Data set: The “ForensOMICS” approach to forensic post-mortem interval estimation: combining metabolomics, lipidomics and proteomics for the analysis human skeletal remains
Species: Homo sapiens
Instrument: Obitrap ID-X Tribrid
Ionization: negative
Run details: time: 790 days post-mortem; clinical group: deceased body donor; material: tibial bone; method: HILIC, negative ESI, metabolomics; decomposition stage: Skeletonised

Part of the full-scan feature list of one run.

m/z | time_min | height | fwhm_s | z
475.375 | 2.86 | 2.6e4 | 5 | -
376.106 | 2.86 | 2.5e4 | 12 | -
467.301 | 2.87 | 5.3e4 | 13 | -
400.146 | 2.87 | 4.0e4 | 5 | -
390.901 | 2.87 | 3.2e4 | 16 | -
396.216 | 2.87 | 3.1e4 | 5 | -
463.325 | 2.88 | 3.7e4 | 20 | -
437.311 | 2.88 | 3.7e4 | 9 | -
448.994 | 2.88 | 3.2e4 | 11 | -
449.272 | 2.88 | 2.3e4 | 11 | -
395.944 | 2.88 | 2.3e4 | 11 | -
584.400 | 2.88 | 2.3e4 | 4 | -
361.269 | 2.89 | 8.3e4 | 8 | -
692.537 | 2.89 | 8.3e4 | 9 | 1
439.352 | 2.89 | 7.1e4 | 13 | -
446.304 | 2.89 | 6.2e4 | 5 | 1
688.389 | 2.89 | 5.6e4 | 15 | -
567.410 | 2.89 | 4.9e4 | 5 | -
383.351 | 2.89 | 4.4e4 | 9 | -
484.952 | 2.89 | 4.3e4 | 21 | -
599.327 | 2.89 | 3.9e4 | 12 | -
451.322 | 2.89 | 3.9e4 | 6 | -
582.535 | 2.89 | 3.4e4 | 5 | -
614.492 | 2.89 | 3.2e4 | 5 | -
500.965 | 2.89 | 3.2e4 | 14 | -
475.325 | 2.89 | 2.8e4 | 6 | -
465.168 | 2.89 | 2.8e4 | 14 | -
681.506 | 2.89 | 2.7e4 | 9 | -
693.340 | 2.89 | 2.6e4 | 12 | -
577.409 | 2.89 | 2.4e4 | 3 | -
641.374 | 2.90 | 1.0e5 | 15 | -
570.337 | 2.90 | 8.7e4 | 9 | -
685.560 | 2.90 | 8.6e4 | 5 | 1
438.287 | 2.90 | 6.6e4 | 13 | -
422.111 | 2.90 | 5.4e4 | 13 | 1
641.512 | 2.90 | 5.0e4 | 5 | 1
494.150 | 2.90 | 4.9e4 | 18 | -
376.295 | 2.90 | 4.8e4 | 5 | -
583.213 | 2.90 | 4.5e4 | 15 | 1
586.324 | 2.90 | 4.2e4 | 10 | -
449.159 | 2.90 | 3.9e4 | 6 | -
393.285 | 2.90 | 3.5e4 | 6 | -
519.389 | 2.90 | 3.3e4 | 15 | -
747.528 | 2.90 | 3.1e4 | 8 | -
518.913 | 2.90 | 3.0e4 | 16 | -
537.320 | 2.90 | 2.9e4 | 9 | -
367.320 | 2.90 | 2.9e4 | 7 | -
358.149 | 2.90 | 2.7e4 | 15 | -
608.320 | 2.90 | 2.7e4 | 13 | -
604.460 | 2.90 | 2.6e4 | 4 | -
1106.966 | 2.90 | 2.4e4 | 4 | -
1103.016 | 2.90 | 2.4e4 | 5 | -
366.225 | 2.90 | 2.2e4 | 8 | -
590.279 | 2.91 | 8.3e4 | 7 | 1
567.086 | 2.91 | 7.6e4 | 6 | 1
1104.969 | 2.91 | 6.1e4 | 5 | -
683.154 | 2.91 | 5.8e4 | 9 | 1
606.438 | 2.91 | 5.4e4 | 5 | -
498.968 | 2.91 | 5.1e4 | 15 | -
615.166 | 2.91 | 5.0e4 | 9 | -
580.384 | 2.91 | 4.9e4 | 7 | -
650.367 | 2.91 | 4.7e4 | 11 | -
553.354 | 2.91 | 4.7e4 | 2 | -
547.179 | 2.91 | 4.5e4 | 8 | -
585.485 | 2.91 | 4.4e4 | 4 | -
532.929 | 2.91 | 4.3e4 | 9 | -
534.282 | 2.91 | 4.1e4 | 11 | -
508.373 | 2.91 | 4.0e4 | 9 | -
780.562 | 2.91 | 3.7e4 | 8 | -
713.472 | 2.91 | 3.6e4 | 11 | 1
894.647 | 2.91 | 3.4e4 | 9 | 1
643.374 | 2.91 | 3.4e4 | 13 | -
411.205 | 2.91 | 3.2e4 | 4 | -
581.386 | 2.91 | 3.1e4 | 5 | -
402.311 | 2.91 | 2.7e4 | 3 | -
1046.003 | 2.91 | 2.7e4 | 4 | -
626.261 | 2.91 | 2.6e4 | 17 | -
658.506 | 2.91 | 2.5e4 | 4 | -
498.305 | 2.91 | 2.4e4 | 13 | -
463.010 | 2.91 | 2.3e4 | 12 | -
655.568 | 2.91 | 2.3e4 | 6 | -
540.269 | 2.91 | 2.2e4 | 4 | -
379.177 | 2.92 | 5.6e4 | 6 | -
496.971 | 2.92 | 5.4e4 | 15 | -
419.301 | 2.92 | 2.9e4 | 8 | -
525.363 | 2.92 | 2.4e4 | 8 | -
534.925 | 2.92 | 2.3e4 | 10 | -
362.263 | 2.93 | 6.0e4 | 6 | 1
387.285 | 2.93 | 5.5e4 | 5 | 1
494.973 | 2.93 | 2.9e4 | 12 | -
516.916 | 2.93 | 2.7e4 | 13 | -
689.171 | 2.93 | 2.6e4 | 9 | -
642.376 | 2.94 | 5.2e4 | 18 | -
356.305 | 2.94 | 5.0e4 | 6 | 1
521.326 | 2.94 | 3.6e4 | 8 | -
675.387 | 2.94 | 9.6e4 | 20 | 1
605.404 | 2.94 | 9.5e4 | 7 | 1
633.340 | 2.94 | 5.8e4 | 35 | -
512.984 | 2.94 | 4.2e4 | 11 | -
634.343 | 2.94 | 4.0e4 | 15 | -
